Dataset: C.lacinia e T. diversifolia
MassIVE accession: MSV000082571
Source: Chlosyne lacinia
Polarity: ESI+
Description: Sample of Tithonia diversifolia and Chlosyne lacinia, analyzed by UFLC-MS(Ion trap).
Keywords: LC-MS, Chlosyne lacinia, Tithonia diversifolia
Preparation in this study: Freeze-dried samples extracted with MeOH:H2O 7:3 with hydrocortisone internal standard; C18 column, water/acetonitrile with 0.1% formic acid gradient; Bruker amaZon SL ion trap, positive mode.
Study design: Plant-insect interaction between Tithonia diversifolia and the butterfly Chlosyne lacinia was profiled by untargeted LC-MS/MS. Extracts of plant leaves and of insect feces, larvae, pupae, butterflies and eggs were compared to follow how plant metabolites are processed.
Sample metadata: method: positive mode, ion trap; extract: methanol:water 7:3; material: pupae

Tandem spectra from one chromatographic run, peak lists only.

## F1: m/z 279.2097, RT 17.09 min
149.1162 (999)
219.1161 (618)
205.1358 (384)
201.1656 (147)
243.2240 (76)
167.1796 (68)
261.1790 (35)
159.0231 (29)
146.1482 (28)
260.2107 (24)
117.1158 (17)
237.9294 (15)
233.2411 (12)
145.1476 (10)

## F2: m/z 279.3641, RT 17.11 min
219.1350 (999)
149.1574 (598)
205.1541 (423)
201.1421 (242)
261.1848 (113)
167.1161 (43)
209.1484 (38)
250.9607 (33)
232.2419 (31)
233.2108 (26)
91.1113 (20)

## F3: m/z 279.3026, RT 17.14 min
219.1263 (999)
149.1176 (348)
205.1565 (129)
201.0876 (70)
190.9938 (48)
204.8408 (38)
220.1615 (38)
243.1480 (25)
261.1481 (22)
233.0547 (17)

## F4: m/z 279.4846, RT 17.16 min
219.1090 (999)
149.1092 (332)
205.1593 (194)
201.1374 (76)
261.1761 (61)
236.9921 (33)
255.2108 (33)
191.1792 (25)
215.2103 (25)
262.2539 (17)
166.9914 (16)
223.0266 (12)
237.2319 (11)
107.1481 (11)
233.0229 (10)

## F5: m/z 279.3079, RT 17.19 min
219.0909 (999)
149.0923 (457)
205.1292 (339)
201.0567 (139)
261.3000 (91)
261.0997 (90)
230.1796 (20)
260.2733 (17)
173.1168 (15)

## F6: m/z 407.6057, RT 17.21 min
344.3814 (999)
371.3942 (895)
389.3551 (374)
390.3179 (328)
372.3302 (220)
279.3045 (206)
334.0241 (205)
261.2107 (197)
193.1483 (192)
127.9962 (153)
281.2367 (152)
253.3046 (112)
232.2730 (82)
355.4294 (64)
313.2412 (58)
209.1169 (38)
263.2716 (31)
365.1795 (26)
239.1163 (26)
314.2714 (21)
360.9868 (11)

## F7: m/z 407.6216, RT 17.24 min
371.3565 (999)
345.3851 (692)
243.1484 (458)
372.4490 (396)
228.0857 (376)
261.2489 (260)
305.3045 (246)
274.3045 (242)
327.2124 (209)
390.4696 (204)
219.2731 (201)
173.1170 (169)
353.4296 (156)
293.2731 (132)
187.1168 (107)
131.1482 (99)
156.0858 (91)
240.2420 (67)
288.3351 (66)
338.3034 (62)
389.4560 (60)
399.1767 (59)
343.8041 (56)
146.8661 (43)

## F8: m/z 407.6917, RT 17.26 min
371.3704 (999)
344.3778 (260)
389.3671 (146)
305.2733 (136)
390.3946 (125)
371.7123 (120)
261.2259 (118)
169.2105 (103)
147.1786 (102)
299.2731 (82)
372.3152 (65)
189.1599 (54)
175.2107 (53)
259.2419 (49)
321.3667 (47)
135.1785 (45)
296.3352 (44)
218.1168 (40)
217.2419 (34)
250.1168 (27)
243.1475 (27)
343.2721 (24)

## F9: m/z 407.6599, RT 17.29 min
344.3760 (999)
361.4145 (439)
147.1889 (430)
343.3670 (367)
288.2732 (341)
371.2759 (339)
131.1731 (313)
304.2419 (278)
280.7733 (264)
389.3084 (236)
208.2106 (217)
266.2108 (199)
218.2732 (199)
189.1796 (188)
301.9916 (184)
281.3063 (182)
173.2103 (169)
149.0854 (158)
372.3250 (155)
349.2415 (153)
353.0859 (139)
243.2422 (119)
283.1484 (112)
366.9918 (107)
227.1171 (104)
267.2422 (101)
168.1483 (95)
135.1810 (93)

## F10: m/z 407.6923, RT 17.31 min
371.3444 (999)
177.1481 (541)
372.4184 (481)
344.3880 (469)
377.4294 (238)
145.0545 (197)
161.1797 (166)
371.9295 (112)
389.3666 (93)
243.0852 (93)
388.9302 (89)
261.2116 (82)
139.0854 (80)
167.0225 (72)
159.1785 (71)
361.1100 (12)

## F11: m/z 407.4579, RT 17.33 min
371.4044 (999)
390.4086 (531)
147.1753 (278)
344.3448 (263)
384.0857 (221)
281.3047 (202)
337.1795 (200)
259.1486 (179)
167.1168 (141)
365.8983 (132)
331.2420 (129)
360.9424 (109)
322.2419 (83)
233.0233 (78)
216.1479 (72)
307.2418 (64)
279.2731 (50)
243.3040 (46)
273.2098 (37)
197.0218 (32)
205.2408 (30)
326.2102 (27)
292.1458 (20)
179.0513 (17)
339.2705 (16)

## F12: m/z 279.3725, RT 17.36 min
219.1788 (999)
149.1315 (791)
205.1188 (198)
201.1069 (165)
237.1534 (44)
242.2118 (44)
138.1484 (38)
200.0858 (27)
223.2434 (23)
191.1794 (18)
186.9604 (14)
215.1789 (13)

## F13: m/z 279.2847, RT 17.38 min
219.1463 (999)
149.1247 (761)
205.0847 (126)
201.1105 (107)
274.1170 (45)
187.2422 (40)
173.0858 (39)
201.2573 (16)
221.2105 (16)
217.2419 (15)
163.1781 (12)

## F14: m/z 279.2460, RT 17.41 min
219.1435 (999)
149.1241 (919)
201.1000 (159)
205.1089 (157)
167.1170 (91)
261.2733 (69)
243.0546 (53)
223.1276 (48)
219.9921 (14)
237.1473 (13)

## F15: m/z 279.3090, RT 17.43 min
219.1161 (999)
149.1887 (598)
205.1807 (216)
201.1692 (192)
219.2680 (138)
215.1168 (72)
223.1792 (62)
251.1796 (50)
233.1476 (48)
162.1478 (46)
191.2107 (34)
263.1800 (28)
135.1795 (28)
95.0855 (26)
243.2414 (13)

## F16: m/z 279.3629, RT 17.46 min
219.1287 (999)
149.1119 (588)
201.0845 (211)
205.1450 (203)
173.1391 (64)
220.1167 (32)
215.2419 (20)

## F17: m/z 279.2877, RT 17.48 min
219.1142 (999)
149.1067 (599)
205.1392 (266)
201.1402 (104)
243.2316 (55)
250.3039 (23)
91.1169 (18)
221.1787 (16)
223.1170 (14)
173.1471 (12)

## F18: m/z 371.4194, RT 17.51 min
147.1616 (999)
259.2976 (791)
241.2616 (398)
300.2543 (99)
355.1977 (82)
335.2731 (63)
234.1169 (61)
160.1794 (24)
223.2732 (18)
315.3040 (16)
264.2410 (11)

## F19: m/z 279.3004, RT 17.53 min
219.1476 (999)
149.1094 (813)
205.1346 (278)
201.1199 (183)
257.8670 (110)
261.1483 (100)
243.2108 (76)
147.1792 (69)
191.0623 (24)

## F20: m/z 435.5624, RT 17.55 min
418.4031 (999)
175.1949 (463)
375.4054 (426)
376.3818 (417)
417.4137 (182)
305.2836 (135)
286.3154 (129)
347.3518 (103)
288.1545 (101)
203.0859 (98)
357.3694 (96)
304.2444 (88)
261.2971 (82)
159.1911 (80)
209.1795 (78)
264.3047 (69)
373.2316 (66)
307.3653 (65)
303.2522 (62)
207.1227 (60)
169.1780 (59)
356.4229 (56)
220.2734 (54)
138.1793 (53)
141.1795 (53)
278.3260 (50)
417.6917 (50)
173.2108 (50)

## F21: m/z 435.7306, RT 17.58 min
418.4186 (999)
158.1805 (447)
417.4778 (334)
376.4091 (255)
375.3788 (254)
175.2262 (211)
347.2955 (209)
259.2902 (178)
419.4670 (158)
373.3591 (151)
401.2864 (114)
303.3381 (111)
357.3474 (84)
263.1977 (79)
374.3660 (66)
292.1795 (65)
169.2099 (57)
270.2469 (54)
286.2830 (50)
216.2424 (47)
307.2545 (47)
390.3553 (46)
418.6708 (44)
230.2107 (43)
289.2593 (41)
396.9919 (40)
348.2459 (39)
358.3386 (39)

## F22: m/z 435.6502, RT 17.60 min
418.4105 (999)
376.3641 (376)
158.1910 (326)
375.4056 (255)
417.4477 (238)
347.2344 (165)
419.4034 (114)
283.1582 (102)
305.2722 (78)
238.2868 (74)
390.3358 (58)
329.3860 (56)
223.1022 (53)
220.2009 (46)
307.1697 (46)
248.2068 (42)
357.2224 (42)
237.2274 (41)
382.3983 (41)
373.3528 (41)
372.3933 (41)
374.4480 (38)
159.1581 (37)
331.3616 (36)
261.1832 (34)
286.2580 (33)
401.4922 (32)
303.3092 (31)

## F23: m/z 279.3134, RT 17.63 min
219.1499 (999)
149.1355 (413)
205.1352 (381)
201.1288 (195)
261.2303 (60)
187.1796 (27)
232.1795 (26)
141.9919 (24)
199.2111 (24)
255.8984 (20)
145.1481 (18)
256.9290 (16)

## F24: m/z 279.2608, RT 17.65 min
219.1767 (999)
149.1330 (575)
205.1269 (516)
201.1874 (109)
255.8359 (54)
191.0175 (50)
243.2602 (39)
261.0813 (33)
211.2419 (25)
233.1169 (16)
191.1332 (12)
223.0850 (10)

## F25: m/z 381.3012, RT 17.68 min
243.1308 (999)
261.1919 (709)
215.1892 (508)
225.1778 (320)
201.1709 (265)
181.1939 (251)
197.1934 (246)
275.1819 (198)
187.1900 (180)
171.2094 (164)
173.1904 (162)
257.0823 (125)
161.1585 (122)
279.2867 (116)
217.2134 (116)
135.1227 (108)
157.1808 (90)
156.1795 (86)
363.2142 (86)
183.1968 (83)
133.1413 (81)
179.1675 (78)
221.1636 (68)
189.0469 (67)
233.2289 (65)
229.2592 (60)
117.1501 (58)
200.1441 (56)

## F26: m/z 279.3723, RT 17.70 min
219.1386 (999)
149.1261 (489)
205.1139 (193)
201.1847 (85)
191.1519 (66)
261.1661 (46)
233.1946 (34)
189.9955 (22)
173.0542 (22)
204.0866 (20)

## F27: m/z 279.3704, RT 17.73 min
219.1308 (999)
149.1181 (488)
205.1877 (195)
201.1113 (82)
223.1483 (49)
243.1987 (44)
235.1794 (29)
233.1582 (27)
204.7692 (26)
237.9921 (17)
254.9610 (11)

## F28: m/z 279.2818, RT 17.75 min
219.1308 (999)
149.1523 (615)
205.0903 (360)
201.0786 (128)
173.1655 (49)
261.1174 (46)
212.2107 (40)
223.0857 (36)
187.1169 (30)
149.9609 (27)
260.3046 (20)
191.1794 (20)
166.9922 (20)
220.1157 (18)

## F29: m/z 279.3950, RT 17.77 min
219.1487 (999)
149.1347 (875)
201.1328 (189)
204.9550 (127)
205.2275 (121)
215.0836 (110)
191.1312 (62)
233.0857 (38)
173.2107 (38)
256.8221 (33)
171.1481 (33)
250.9916 (31)
258.2108 (29)
261.2105 (25)
169.2108 (17)

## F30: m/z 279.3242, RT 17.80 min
219.1307 (999)
149.1175 (467)
205.1321 (245)
201.0645 (120)
243.1555 (38)
167.1778 (19)
215.1793 (16)
165.1794 (15)
159.1481 (12)

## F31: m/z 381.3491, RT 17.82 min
243.1732 (999)
215.1933 (827)
261.1663 (777)
225.1842 (384)
181.1650 (300)
275.2077 (290)
197.1903 (276)
187.2336 (269)
201.1622 (223)
169.1874 (197)
217.2380 (148)
171.2201 (133)
363.3074 (131)
279.1754 (123)
161.1373 (106)
293.2623 (101)
199.2535 (94)
257.2166 (91)
205.1739 (87)
219.2351 (79)
233.1821 (79)
364.2449 (76)
179.1921 (65)
163.1911 (63)
157.0232 (59)
229.2187 (57)
135.1592 (53)
165.1401 (51)

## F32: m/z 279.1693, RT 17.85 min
219.0959 (999)
149.1169 (964)
205.1283 (427)
201.1289 (170)
204.7659 (78)
183.2109 (55)
215.1797 (37)
191.1166 (26)
251.2735 (24)
233.0853 (22)
223.2114 (16)
173.0857 (15)

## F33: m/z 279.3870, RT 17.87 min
219.1089 (999)
149.1078 (888)
205.0932 (455)
261.1777 (135)
177.2105 (106)
201.0940 (96)
166.9920 (55)
273.9922 (48)
191.0540 (42)
243.1793 (31)
223.1762 (31)
263.1794 (19)

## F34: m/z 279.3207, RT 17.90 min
149.0960 (999)
219.0865 (747)
205.1387 (407)
201.0721 (163)
219.2369 (74)
187.1676 (48)
234.2105 (45)
190.0561 (40)
261.2418 (22)
152.0546 (22)
220.0224 (20)
233.1172 (19)
167.0543 (11)

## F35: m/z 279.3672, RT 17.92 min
219.1476 (999)
149.1237 (873)
205.1223 (299)
201.1075 (123)
261.2133 (72)
223.1928 (56)
255.9295 (38)
191.1037 (18)
173.0233 (16)
221.0232 (15)
154.1794 (15)
215.1795 (15)

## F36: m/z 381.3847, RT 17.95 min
215.1682 (999)
243.1557 (885)
261.1750 (787)
197.1703 (445)
199.1617 (443)
225.1391 (403)
187.2247 (388)
201.1655 (285)
275.1427 (272)
247.2673 (205)
179.1778 (186)
181.1774 (160)
161.1304 (158)
163.1745 (136)
279.2535 (130)
219.2567 (130)
184.1651 (107)
173.1962 (103)
165.1366 (85)
229.2048 (75)
217.1805 (74)
310.2422 (71)
143.1369 (69)
153.0779 (64)
205.2140 (61)
293.2378 (60)
233.2107 (55)
257.0232 (45)

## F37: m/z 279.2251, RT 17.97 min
219.1512 (999)
149.1513 (715)
205.1353 (191)
201.0737 (172)
191.0767 (45)
173.1168 (24)
242.1169 (20)
220.2738 (20)
261.1699 (19)
225.1477 (16)
233.0992 (16)
238.0542 (16)
215.1163 (14)

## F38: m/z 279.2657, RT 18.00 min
219.1442 (999)
149.1250 (625)
205.1349 (262)
201.0946 (101)
223.2732 (62)
261.1246 (39)
165.1791 (25)
225.0234 (23)
167.1791 (19)

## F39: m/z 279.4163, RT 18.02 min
219.1299 (999)
149.1369 (774)
205.1574 (276)
201.0597 (183)
261.1377 (111)
232.8674 (63)
240.0234 (44)
191.1416 (37)
169.1169 (25)
167.1474 (25)
201.2140 (16)
237.0545 (14)
173.1471 (12)
255.9914 (11)

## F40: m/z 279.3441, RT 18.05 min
219.1159 (999)
205.1674 (624)
149.1501 (531)
201.0872 (171)
215.2669 (36)
197.0861 (33)
173.0858 (32)
161.1484 (26)
250.1794 (24)
260.3043 (21)
221.1475 (13)
260.9916 (13)
243.1154 (12)

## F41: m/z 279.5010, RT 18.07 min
219.1407 (999)
149.1341 (658)
205.1111 (270)
201.0980 (244)
167.1123 (77)
223.1129 (49)
261.1845 (46)
191.1165 (17)
204.0231 (17)
211.0231 (17)
220.1165 (15)
233.0540 (10)

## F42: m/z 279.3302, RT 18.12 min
219.0932 (999)
149.1051 (710)
201.1178 (274)
205.1418 (229)
261.1478 (51)
191.0841 (39)
237.9871 (37)

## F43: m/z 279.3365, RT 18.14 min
219.1311 (999)
149.1077 (554)
205.1176 (308)
201.1563 (141)
221.1170 (61)
187.1794 (55)
261.2105 (50)
233.1031 (49)
220.2735 (29)

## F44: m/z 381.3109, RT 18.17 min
243.1830 (999)
261.1770 (806)
215.1518 (682)
197.1384 (472)
225.1500 (371)
181.1368 (282)
275.2330 (268)
293.1823 (233)
201.1978 (229)
187.1438 (226)
173.2164 (170)
179.1712 (156)
233.1946 (153)
219.1710 (129)
199.1706 (124)
229.2271 (100)
203.2036 (92)
189.0414 (92)
159.1684 (91)
279.2106 (87)
247.1494 (82)
221.1481 (82)
217.1555 (72)
205.1248 (72)
157.1793 (70)
163.1672 (70)
363.1255 (67)
216.9293 (66)

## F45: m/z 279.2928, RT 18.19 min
219.1327 (999)
149.1208 (741)
205.1525 (203)
201.1460 (70)
229.1796 (26)
196.2108 (23)
223.0547 (20)
236.1484 (18)
187.1795 (16)
261.2729 (13)
204.8090 (13)

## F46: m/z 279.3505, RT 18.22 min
219.1225 (999)
149.0967 (300)
205.1170 (248)
201.1363 (80)
204.7918 (39)
260.1484 (36)
181.2107 (34)
233.1557 (25)
215.2733 (23)
191.1173 (17)
223.1593 (16)
203.8695 (15)
173.1482 (15)
187.1479 (13)

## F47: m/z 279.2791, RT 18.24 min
219.1607 (999)
149.1091 (822)
201.1131 (273)
204.9768 (220)
173.0977 (116)
205.2141 (94)
243.1794 (83)
261.2146 (74)
223.1172 (44)
201.2321 (32)
218.8099 (29)
233.1583 (23)
237.9921 (14)
135.0867 (14)

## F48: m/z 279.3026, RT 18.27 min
219.1389 (999)
149.1307 (491)
205.1139 (314)
201.1741 (238)
243.2266 (60)
243.0251 (42)
187.2106 (38)
181.0857 (34)
223.2422 (31)
217.1795 (31)
191.1682 (30)
261.1451 (23)
135.1793 (23)
215.2418 (16)
237.8356 (12)
147.1791 (11)

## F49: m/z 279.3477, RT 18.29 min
219.1195 (999)
149.1180 (508)
205.1418 (240)
201.1556 (222)
261.2983 (61)
197.1769 (43)
237.1766 (37)
173.1676 (33)
235.2420 (29)
187.1703 (25)
215.2728 (22)
242.9608 (17)
260.1597 (17)
151.1786 (11)

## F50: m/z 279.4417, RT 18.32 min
219.1118 (999)
149.0876 (638)
205.0073 (335)
201.1032 (126)
261.2183 (121)
220.2074 (69)
223.0270 (52)
187.1793 (41)
153.1439 (37)
195.1482 (36)
237.9295 (31)
197.2419 (23)
173.0854 (22)
175.1791 (15)
161.1169 (15)
171.1787 (15)
215.2724 (14)
223.2350 (13)

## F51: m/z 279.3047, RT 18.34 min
219.0985 (999)
149.0934 (965)
205.1362 (427)
201.0313 (125)
261.1951 (98)
250.2104 (61)
242.0857 (53)
215.2104 (41)
201.2344 (31)
255.9912 (27)
135.1795 (27)
237.9592 (21)
233.0861 (20)
145.1793 (18)
